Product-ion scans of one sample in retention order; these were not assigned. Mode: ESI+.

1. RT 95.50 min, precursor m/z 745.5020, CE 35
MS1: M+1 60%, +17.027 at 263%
peak_mz	Relative
727.358	999
726.377	142
713.290	98
709.424	191
699.691	222
685.560	281
660.344	112
659.687	152
657.553	179
647.993	86
645.547	92
637.181	106
631.549	136
618.396	109
587.446	135
582.920	165
555.245	140
499.417	88
445.380	114
406.228	101
367.180	203
344.137	98

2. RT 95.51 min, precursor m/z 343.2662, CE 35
peak_mz	Relative
326.077	28
325.177	999
307.273	57
301.302	43
298.243	13
297.338	38
287.250	20
267.126	17
257.164	17
255.185	53
249.104	24
247.083	27
185.078	19
180.925	16
175.180	22
165.100	20
161.011	30
152.967	18
137.034	26
122.971	32
111.136	22
109.061	26

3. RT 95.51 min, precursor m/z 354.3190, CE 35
peak_mz	Relative
338.371	13
337.271	13
336.233	999
330.947	388
319.136	11
318.397	18
313.295	868
308.019	12
295.343	34
292.258	23
278.314	11
267.144	17
242.071	14
212.002	12
181.037	11
177.990	12
175.152	13
157.137	16
130.995	17
129.067	20

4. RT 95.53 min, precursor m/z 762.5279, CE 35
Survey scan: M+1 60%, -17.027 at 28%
peak_mz	Relative
726.275	425
688.602	358
684.400	749
672.978	410
660.854	653
616.439	415
604.332	687
588.457	596
584.752	415
574.415	723
556.693	891
548.624	835
540.364	548
534.275	999
507.700	662
505.447	412
487.200	443
459.325	920
375.337	428
373.276	372
347.118	438
342.231	515

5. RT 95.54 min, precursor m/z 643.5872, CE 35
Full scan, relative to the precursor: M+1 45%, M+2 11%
peak_mz	Relative
627.342	725
626.282	999
609.129	274
600.246	233
594.655	208
590.619	170
587.300	173
584.270	180
583.534	480
577.412	191
567.673	266
556.309	172
547.896	255
546.361	270
542.593	175
474.342	193
469.397	173
447.160	361
425.441	188
418.455	246
370.396	332
361.198	251

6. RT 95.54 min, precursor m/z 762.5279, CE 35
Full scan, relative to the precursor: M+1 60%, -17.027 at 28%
peak_mz	Relative
745.677	999
745.050	235
714.413	321
703.752	424
703.063	272
689.551	266
651.785	297
647.208	215
639.711	203
635.042	209
631.504	238
629.292	296
619.631	451
587.362	293
569.583	405
551.643	275
433.507	335
423.484	208
420.096	242
405.413	224
401.310	287
348.787	216

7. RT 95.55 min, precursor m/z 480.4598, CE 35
peak_mz	Relative
471.570	68
463.801	84
463.177	245
462.354	999
461.116	163
448.531	70
444.338	98
435.422	76
431.080	76
423.227	85
422.306	145
420.313	509
409.369	70
404.738	194
393.385	197
380.338	93
351.189	146
340.358	62
335.301	80
322.177	70
311.046	64
181.196	64

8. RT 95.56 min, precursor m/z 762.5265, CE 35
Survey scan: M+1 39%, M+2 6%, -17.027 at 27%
peak_mz	Relative
745.168	246
744.327	999
743.097	151
718.549	186
703.552	144
689.941	136
688.612	167
660.603	126
634.166	239
630.441	260
604.101	152
592.692	220
576.151	223
572.414	147
550.483	218
468.358	199
457.091	162
442.788	129
426.447	161
377.355	135
302.135	160
281.122	301

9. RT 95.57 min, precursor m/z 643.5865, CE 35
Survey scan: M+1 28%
peak_mz	Relative
627.621	815
626.663	999
624.233	201
608.936	732
594.922	149
591.468	234
584.510	152
543.411	163
512.455	359
498.521	153
470.119	221
438.677	174
368.709	156
357.156	144
341.203	180
340.131	164
335.241	216
297.117	162
273.298	143
262.280	178
256.960	167
231.204	192

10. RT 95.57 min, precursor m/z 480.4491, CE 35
peak_mz	Relative
463.224	204
462.387	999
445.244	115
435.228	206
433.812	140
423.489	210
422.374	233
421.504	107
419.122	83
416.776	87
399.037	75
393.177	200
392.307	91
380.311	155
378.270	109
350.323	128
322.849	71
320.752	96
310.290	91
292.344	74
235.190	88
226.784	88

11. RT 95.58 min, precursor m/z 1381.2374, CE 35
peak_mz	Relative
1132.350	999
757.364	955

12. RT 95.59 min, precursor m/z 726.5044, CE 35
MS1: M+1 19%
peak_mz	Relative
709.354	639
708.237	999
695.273	719
691.295	751
673.057	301
647.398	480
646.263	455
597.795	711
590.336	339
546.024	239
526.356	240
521.260	219
505.235	220
499.386	233
475.320	227
464.238	412
438.415	377
382.167	254
363.426	248
347.275	225
345.395	269
234.108	302

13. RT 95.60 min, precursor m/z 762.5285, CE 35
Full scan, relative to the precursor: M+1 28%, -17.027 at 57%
peak_mz	Relative
744.424	999
726.907	304
716.113	419
711.474	145
704.554	122
700.437	119
699.714	118
688.483	96
680.962	273
630.923	157
612.491	97
589.825	235
571.938	115
556.392	105
530.465	137
498.762	92
485.413	152
460.794	124
457.278	161
422.314	95
404.147	105
297.065	97

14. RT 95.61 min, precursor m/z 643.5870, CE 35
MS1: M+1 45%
peak_mz	Relative
629.461	223
627.618	999
626.944	412
626.162	721
613.368	405
608.912	448
598.431	304
591.386	285
587.018	160
586.005	173
583.552	249
577.582	297
563.227	253
561.025	150
556.579	196
481.391	197
465.167	138
363.926	378
337.092	187
299.142	263
281.130	247
219.026	154

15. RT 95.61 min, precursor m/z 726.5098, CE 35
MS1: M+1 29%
peak_mz	Relative
709.682	616
708.910	673
707.862	419
695.580	204
667.834	175
666.487	358
652.291	306
648.565	214
647.502	293
604.182	219
598.431	186
597.523	999
596.482	235
538.248	181
517.027	238
509.466	379
470.220	248
462.219	213
437.197	330
427.419	384
406.198	192
333.013	222

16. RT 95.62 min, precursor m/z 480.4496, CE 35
peak_mz	Relative
463.133	735
462.316	999
457.067	247
451.451	261
449.271	172
423.440	436
422.306	189
421.370	378
420.393	807
419.414	165
406.086	281
394.296	173
383.070	159
362.351	260
353.418	188
352.426	166
350.384	192
308.118	331
294.166	182
264.093	260
251.207	160
210.040	235

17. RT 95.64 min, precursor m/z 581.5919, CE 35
peak_mz	Relative
563.139	999
554.559	171
546.505	127
545.811	137
537.204	128
535.512	256
523.089	210
522.185	134
521.223	760
493.287	168
481.131	162
466.996	124
423.181	159
407.265	351
391.310	217
380.252	166
377.281	137
351.172	284
333.194	133
325.087	151
279.309	160
277.112	172

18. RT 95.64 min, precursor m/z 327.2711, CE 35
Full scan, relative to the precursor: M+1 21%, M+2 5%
peak_mz	Relative
311.074	48
310.139	999
300.185	37
297.231	45
292.249	58
285.749	12
282.296	50
268.299	20
250.221	67
249.222	42
242.136	15
228.042	52
227.203	32
214.193	83
200.036	13
183.128	14
156.112	19
155.062	29
143.190	13
142.057	13
128.999	41
110.920	18

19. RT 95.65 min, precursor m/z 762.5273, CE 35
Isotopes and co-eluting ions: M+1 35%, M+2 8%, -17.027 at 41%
peak_mz	Relative
745.567	910
744.881	931
719.448	546
705.202	230
703.057	792
692.948	237
687.456	418
675.072	288
659.315	999
605.501	254
591.390	278
575.377	399
549.122	380
547.572	483
545.110	471
517.452	586
505.485	283
453.341	338
365.376	334
337.809	501
333.292	525
252.953	215

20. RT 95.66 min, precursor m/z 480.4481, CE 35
peak_mz	Relative
463.109	434
462.351	999
449.465	182
444.989	364
440.122	191
435.375	74
434.092	105
430.755	82
421.678	228
413.292	108
393.208	98
392.276	106
390.240	130
380.209	188
365.960	96
349.207	81
326.118	85
308.264	79
307.070	77
299.286	119
287.057	78
242.791	83

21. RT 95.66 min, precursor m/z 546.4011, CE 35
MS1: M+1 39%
peak_mz	Relative
530.167	28
529.276	999
528.651	330
527.402	25
510.819	87
509.781	24
501.131	23
493.368	31
487.658	27
458.338	23
457.313	20
451.353	18
441.116	22
435.426	17
403.226	42
335.087	46
317.224	16
312.862	31
307.221	19
295.365	18
291.294	20
279.137	19

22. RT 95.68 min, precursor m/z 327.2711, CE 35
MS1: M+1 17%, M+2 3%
peak_mz	Relative
312.226	38
311.142	999
299.366	31
293.341	43
288.119	29
283.112	42
268.849	54
255.129	106
252.892	153
251.185	73
229.122	49
213.202	28
210.908	32
184.996	38
183.008	54
181.018	28
175.063	27
171.104	26
156.953	29
137.001	39
130.961	24
122.983	29

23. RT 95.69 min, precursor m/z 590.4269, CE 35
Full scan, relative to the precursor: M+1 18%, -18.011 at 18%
peak_mz	Relative
573.249	999
572.073	78
554.696	51
532.158	34
530.693	21
529.262	19
516.355	15
495.158	12
485.209	38
481.292	12
474.332	14
447.312	41
441.677	16
402.308	14
394.713	16
335.273	54
291.220	56
283.203	13
281.122	16
255.086	34
235.180	14
209.238	13

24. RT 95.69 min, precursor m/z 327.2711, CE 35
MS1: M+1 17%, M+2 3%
peak_mz	Relative
311.180	24
310.248	999
297.203	25
292.098	61
282.296	61
252.002	30
250.261	91
249.005	33
228.010	66
227.227	19
226.272	16
214.246	60
213.125	32
200.190	20
182.975	18
170.069	19
144.059	22
142.183	21
137.905	17
129.987	26
129.161	21
97.096	19

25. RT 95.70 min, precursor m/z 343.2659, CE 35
peak_mz	Relative
325.988	16
325.248	999
324.268	87
319.755	10
311.132	16
307.132	64
301.253	36
297.301	27
269.042	12
255.140	75
249.026	28
237.162	18
211.073	28
198.942	15
184.909	21
169.082	16
160.828	18
151.051	22
122.997	42
109.060	15

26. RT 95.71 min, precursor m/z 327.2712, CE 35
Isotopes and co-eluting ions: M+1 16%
peak_mz	Relative
311.168	999
298.240	32
297.178	31
283.215	58
268.218	16
257.261	20
255.117	88
253.042	201
250.998	83
229.090	35
227.154	16
215.130	52
197.084	62
187.228	20
183.105	65
181.124	24
156.090	17
137.030	67
133.013	29
124.989	28
122.912	36
96.923	28

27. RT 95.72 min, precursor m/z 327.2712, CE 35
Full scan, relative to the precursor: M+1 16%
peak_mz	Relative
311.201	38
310.148	999
297.105	44
250.202	70
249.218	22
228.163	36
227.211	18
214.195	49
213.146	26
200.111	17
184.943	17
169.181	14
156.981	16
155.102	18
151.037	15
143.933	32
143.083	26
142.110	16
129.935	28
128.940	32
111.099	14
94.909	15

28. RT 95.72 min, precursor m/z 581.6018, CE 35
peak_mz	Relative
564.245	276
563.342	999
545.983	330
545.360	425
535.271	217
521.447	769
518.495	162
517.430	209
507.337	644
494.716	234
493.245	436
481.320	457
449.245	357
423.369	363
407.373	193
393.128	375
365.183	250
363.246	200
353.254	275
351.263	287
335.232	183
329.188	251

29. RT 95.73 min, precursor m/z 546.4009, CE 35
peak_mz	Relative
529.340	999
528.713	217
527.668	16
514.563	22
511.128	18
510.209	28
501.301	39
492.025	13
465.135	17
451.545	12
403.030	21
374.739	18
341.309	12
335.001	28
323.314	11
317.181	21
298.992	10
291.162	32
216.767	12
211.242	14
209.167	22
207.046	12

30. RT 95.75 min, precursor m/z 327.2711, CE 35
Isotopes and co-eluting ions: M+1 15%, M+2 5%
peak_mz	Relative
312.162	20
311.215	999
297.085	42
293.228	55
283.178	21
255.086	121
252.960	167
251.108	66
238.972	34
215.145	57
201.172	25
197.069	38
189.156	18
183.014	66
174.971	24
171.058	64
159.009	17
157.103	32
152.883	21
144.921	25
136.973	21
132.975	22

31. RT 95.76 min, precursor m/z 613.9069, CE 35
peak_mz	Relative
596.259	351
595.380	505
578.207	999
564.527	245
559.338	207
553.507	598
483.011	212
473.198	225
465.176	248
451.338	279
441.380	199
391.310	209
381.341	236
357.322	210
343.877	386
325.172	210
307.113	203
296.261	227
280.288	202
279.106	252
277.249	207
252.995	211

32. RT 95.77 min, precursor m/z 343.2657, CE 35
peak_mz	Relative
328.914	11
326.216	32
325.275	999
308.118	18
307.344	115
287.102	22
259.323	21
255.205	36
248.974	21
235.198	11
229.128	13
227.281	23
211.049	17
171.048	11
161.084	10
159.168	12
150.998	11
136.912	13
123.135	25
108.896	28

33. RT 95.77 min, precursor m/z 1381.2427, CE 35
peak_mz	Relative
1276.894	414
1111.657	999

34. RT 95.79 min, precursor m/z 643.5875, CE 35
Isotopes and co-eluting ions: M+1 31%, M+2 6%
peak_mz	Relative
626.237	185
625.461	999
597.318	486
594.298	154
585.298	433
583.457	152
572.678	137
571.600	221
555.488	163
543.396	240
487.350	147
451.405	141
439.345	166
434.890	163
430.103	138
425.139	129
415.352	134
394.823	130
369.360	174
325.204	148
323.014	131
209.036	162

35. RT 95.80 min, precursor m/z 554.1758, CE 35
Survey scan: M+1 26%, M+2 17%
peak_mz	Relative
537.228	290
536.377	940
535.468	999
505.426	232
495.306	223
494.174	351
493.167	565
491.231	269
479.414	171
465.321	254
451.461	318
449.755	197
433.415	225
423.478	246
394.989	403
370.948	235
350.707	176
321.370	274
293.713	212
291.213	202
267.125	181
241.123	169

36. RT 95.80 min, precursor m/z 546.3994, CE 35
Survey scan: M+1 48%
peak_mz	Relative
529.348	999
528.740	165
527.681	23
511.193	43
510.360	29
502.254	12
489.132	12
486.286	13
475.331	15
455.064	15
428.164	11
423.136	16
403.082	41
365.258	12
334.991	26
291.349	19
283.216	11
253.099	12
176.793	18

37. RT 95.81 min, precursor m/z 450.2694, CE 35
peak_mz	Relative
434.113	233
432.401	999
431.433	281
416.419	262
414.669	587
392.326	982
391.274	224
390.302	450
388.441	417
362.321	488
360.228	239
338.149	473
336.970	186
324.241	381
307.376	320
298.918	274
249.298	167
242.046	204
237.056	256
224.930	265
192.201	148
171.097	178

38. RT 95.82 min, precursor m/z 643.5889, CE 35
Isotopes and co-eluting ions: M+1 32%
peak_mz	Relative
626.597	337
625.438	999
613.474	102
607.501	161
599.322	189
585.490	303
581.444	115
557.094	151
555.428	171
541.518	151
522.990	194
513.528	345
511.428	107
491.464	210
429.214	105
426.326	120
413.154	119
409.347	133
381.305	206
371.926	107
326.965	202
291.285	106

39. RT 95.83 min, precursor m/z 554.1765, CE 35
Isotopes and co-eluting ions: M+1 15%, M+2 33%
peak_mz	Relative
537.245	480
536.325	459
535.363	999
496.580	242
495.390	499
494.405	323
493.378	617
479.048	238
439.496	199
438.435	374
422.329	198
405.346	377
397.213	329
380.398	242
367.381	195
364.807	222
351.779	214
339.118	226
333.373	253
325.211	227
311.926	250
253.123	215

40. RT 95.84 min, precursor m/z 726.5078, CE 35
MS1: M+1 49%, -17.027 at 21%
peak_mz	Relative
709.197	967
708.127	637
695.577	137
692.196	99
680.200	99
672.746	86
666.465	89
653.347	118
652.379	83
646.794	96
638.490	217
637.742	133
597.560	999
596.749	117
583.414	259
524.352	109
519.436	252
478.212	82
445.129	111
419.087	128
312.006	96
266.203	105

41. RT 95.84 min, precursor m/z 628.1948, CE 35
peak_mz	Relative
610.808	125
609.997	999
605.583	110
591.805	182
579.082	105
568.163	501
565.485	167
557.230	126
541.477	108
533.151	183
530.196	138
513.152	115
497.114	251
445.016	110
439.389	113
434.252	191
417.211	124
385.339	273
375.427	200
341.245	115
307.256	183
237.127	138

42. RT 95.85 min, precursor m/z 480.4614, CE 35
peak_mz	Relative
463.357	348
462.298	999
448.121	124
436.123	186
435.198	174
434.423	324
431.189	219
425.501	118
424.185	124
423.472	183
420.374	605
419.255	250
418.240	107
417.144	130
392.171	258
380.856	111
348.963	111
347.330	105
324.310	113
268.005	104
193.793	123
183.074	104

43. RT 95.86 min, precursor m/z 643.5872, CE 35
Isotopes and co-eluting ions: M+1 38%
peak_mz	Relative
626.033	441
625.145	999
607.391	273
602.184	212
593.387	350
590.355	331
585.289	804
583.413	362
576.475	271
569.557	236
548.962	243
513.473	225
508.222	585
483.586	379
419.669	287
392.441	317
383.228	292
381.363	446
372.089	320
352.855	217
339.366	372
337.416	223

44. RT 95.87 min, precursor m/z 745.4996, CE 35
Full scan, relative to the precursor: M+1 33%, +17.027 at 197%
peak_mz	Relative
727.240	999
701.696	127
687.502	176
685.756	564
664.583	97
655.309	248
640.049	159
638.305	99
627.639	301
619.691	147
615.382	172
589.399	103
573.549	247
527.062	124
499.560	108
493.162	165
488.965	106
400.007	101
337.215	92
325.100	102
281.279	93
269.184	102

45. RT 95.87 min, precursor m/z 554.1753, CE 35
peak_mz	Relative
537.270	149
536.300	582
535.340	999
518.524	206
517.531	147
495.400	363
494.223	275
493.455	424
479.142	165
472.772	156
447.231	176
423.275	200
371.189	143
365.177	261
350.861	223
349.318	185
341.290	141
309.284	196
308.221	179
307.227	217
291.702	139
263.220	220

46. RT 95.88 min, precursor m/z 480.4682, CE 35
peak_mz	Relative
463.387	329
462.511	999
448.145	177
444.926	164
436.081	113
434.390	125
423.238	110
422.372	350
421.496	135
420.349	223
418.727	137
406.296	198
393.375	305
392.283	164
379.350	297
362.169	158
347.367	195
335.955	150
334.266	178
311.086	156
262.050	155
179.071	155

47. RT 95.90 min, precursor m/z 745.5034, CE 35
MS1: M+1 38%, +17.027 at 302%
peak_mz	Relative
727.296	999
699.352	90
696.321	125
687.319	251
685.369	281
683.615	366
669.407	79
667.345	94
657.124	92
650.453	84
643.549	112
627.170	93
624.208	110
555.543	80
537.021	123
517.777	119
501.218	96
483.388	101
421.418	110
371.193	78
341.293	89
269.107	77

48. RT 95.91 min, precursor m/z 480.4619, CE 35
peak_mz	Relative
463.479	595
462.218	999
449.122	319
437.737	172
434.311	267
426.106	150
422.152	287
420.265	631
419.281	385
406.448	149
393.370	310
378.267	205
367.081	179
364.773	191
335.933	120
320.352	122
308.351	154
293.974	218
293.234	135
279.258	197
275.041	150
173.102	211

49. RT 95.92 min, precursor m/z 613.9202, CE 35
peak_mz	Relative
596.378	999
594.952	963
578.316	304
556.208	290
555.412	325
552.868	580
551.337	371
550.096	263
511.400	338
509.102	395
504.438	565
495.192	325
465.047	292
461.066	305
423.351	322
408.332	358
339.247	310
306.803	338
293.336	880
267.043	371
251.038	277
222.132	273

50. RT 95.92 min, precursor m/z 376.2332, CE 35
peak_mz	Relative
359.092	642
358.266	999
349.116	253
348.249	80
341.026	244
332.314	339
330.687	150
327.304	191
318.136	124
312.858	170
304.128	91
298.789	422
289.958	194
259.108	87
257.138	111
253.202	166
250.139	91
246.080	87
226.931	88
149.076	113
120.923	105
112.939	105

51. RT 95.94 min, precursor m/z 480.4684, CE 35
peak_mz	Relative
463.222	200
462.348	999
436.350	144
434.275	115
431.177	94
427.483	354
423.387	112
422.388	100
420.367	138
417.091	130
409.284	143
403.317	150
393.316	103
366.268	160
361.211	112
336.302	295
308.229	101
275.270	99
267.219	121
229.092	94
208.175	211
196.084	145

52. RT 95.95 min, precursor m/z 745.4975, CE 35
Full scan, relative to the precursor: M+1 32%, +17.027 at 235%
peak_mz	Relative
727.404	999
709.276	199
702.492	182
687.275	364
685.551	725
683.715	198
671.483	225
657.288	357
645.647	273
635.273	204
615.362	212
587.349	230
581.303	190
573.451	558
569.256	181
561.059	196
503.246	307
494.209	213
475.502	658
357.157	246
292.969	176
261.187	201

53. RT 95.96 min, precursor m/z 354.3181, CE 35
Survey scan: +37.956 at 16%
peak_mz	Relative
337.400	82
336.329	999
331.072	352
318.972	23
318.233	27
313.315	762
312.693	42
295.971	24
295.244	96
289.956	19
267.161	13
260.249	27
228.124	18
223.863	12
196.239	16
157.130	13
129.069	19

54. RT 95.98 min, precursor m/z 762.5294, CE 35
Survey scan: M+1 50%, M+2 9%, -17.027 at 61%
peak_mz	Relative
744.612	271
743.916	364
726.688	309
718.469	412
702.195	755
698.675	349
675.689	216
661.810	291
646.199	365
632.364	369
631.562	215
590.453	448
561.488	235
502.469	213
426.307	402
404.242	264
390.290	475
359.353	284
358.205	233
307.315	271
253.148	999
250.965	215

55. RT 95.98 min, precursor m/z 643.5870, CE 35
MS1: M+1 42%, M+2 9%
peak_mz	Relative
627.752	185
627.045	999
626.419	862
608.901	588
606.766	171
601.287	236
599.325	251
591.175	225
583.422	240
556.438	262
545.473	266
509.064	247
469.412	211
466.840	209
438.402	240
413.307	175
391.319	357
351.214	188
339.327	160
329.025	220
283.044	173
223.267	182

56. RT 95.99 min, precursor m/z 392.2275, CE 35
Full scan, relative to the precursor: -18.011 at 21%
peak_mz	Relative
375.069	899
374.328	999
373.706	258
372.440	138
370.354	327
362.343	116
356.725	289
351.160	510
348.310	213
342.398	152
339.173	148
333.194	295
329.260	117
315.203	132
247.957	182
232.209	177
208.075	143
190.969	148
166.998	285
149.977	169
149.074	692
125.072	165

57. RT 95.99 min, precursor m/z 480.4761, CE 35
peak_mz	Relative
463.221	999
462.280	813
444.912	347
435.265	301
434.230	193
431.384	146
426.080	135
423.390	382
422.294	228
420.495	397
419.426	142
418.119	187
408.341	131
404.828	163
402.912	192
392.166	120
379.365	168
366.822	165
363.157	265
337.126	127
304.319	127
302.351	125

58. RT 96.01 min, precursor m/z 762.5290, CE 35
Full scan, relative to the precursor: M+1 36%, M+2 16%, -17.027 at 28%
peak_mz	Relative
746.574	327
744.497	999
743.543	394
702.143	500
685.497	244
683.415	428
674.587	268
626.617	293
624.394	379
585.672	233
578.410	290
573.453	201
571.151	274
549.701	279
548.251	783
528.647	295
505.575	261
457.381	228
433.303	299
291.193	273
235.041	232
223.210	205

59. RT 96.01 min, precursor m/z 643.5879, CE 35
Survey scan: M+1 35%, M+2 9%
peak_mz	Relative
628.546	296
627.741	290
626.942	842
626.079	651
612.810	333
609.371	379
607.965	406
598.255	503
595.121	295
591.220	288
586.359	381
585.247	510
582.811	283
573.662	332
542.156	383
521.236	270
477.221	278
474.506	271
348.165	999
333.117	626
309.082	305
267.265	407

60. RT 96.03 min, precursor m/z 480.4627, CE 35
peak_mz	Relative
471.844	368
462.726	999
462.005	984
450.237	294
445.356	314
437.423	335
434.308	258
424.339	532
422.404	328
420.233	483
417.265	321
400.186	229
392.347	321
390.132	445
378.988	310
362.256	240
350.196	211
326.936	241
308.150	300
270.182	223
268.182	267
234.165	213

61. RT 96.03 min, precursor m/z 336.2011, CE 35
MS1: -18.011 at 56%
peak_mz	Relative
332.924	56
319.015	999
318.072	765
307.844	108
305.025	71
301.302	78
294.972	85
286.731	57
279.270	81
267.092	95
251.130	420
242.788	97
233.206	110
211.101	65
207.154	80
201.069	68
169.016	301
156.907	80
155.894	61
143.109	57
136.936	108
123.047	400

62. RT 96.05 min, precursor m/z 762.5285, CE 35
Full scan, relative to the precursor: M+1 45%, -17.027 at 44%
peak_mz	Relative
745.473	494
744.353	209
727.163	343
726.079	218
716.349	263
702.467	999
700.802	278
632.232	227
618.688	258
612.941	272
563.381	300
547.779	396
533.989	267
530.458	235
489.493	254
465.766	340
457.142	383
445.395	510
392.292	262
377.275	372
327.183	318
324.291	276

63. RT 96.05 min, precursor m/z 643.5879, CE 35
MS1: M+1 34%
peak_mz	Relative
627.202	271
626.527	999
608.612	479
601.941	244
587.730	213
583.824	537
580.219	480
577.244	374
575.295	273
573.302	271
445.364	450
439.437	206
438.714	258
379.377	243
372.423	188
339.297	197
333.361	305
311.212	330
309.176	189
285.234	193
279.029	330
210.099	184

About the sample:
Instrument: LTQ-FT (Thermo Fisher Scientific)
Sample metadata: a blank or control run
Data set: LC-MS analysis of parsley
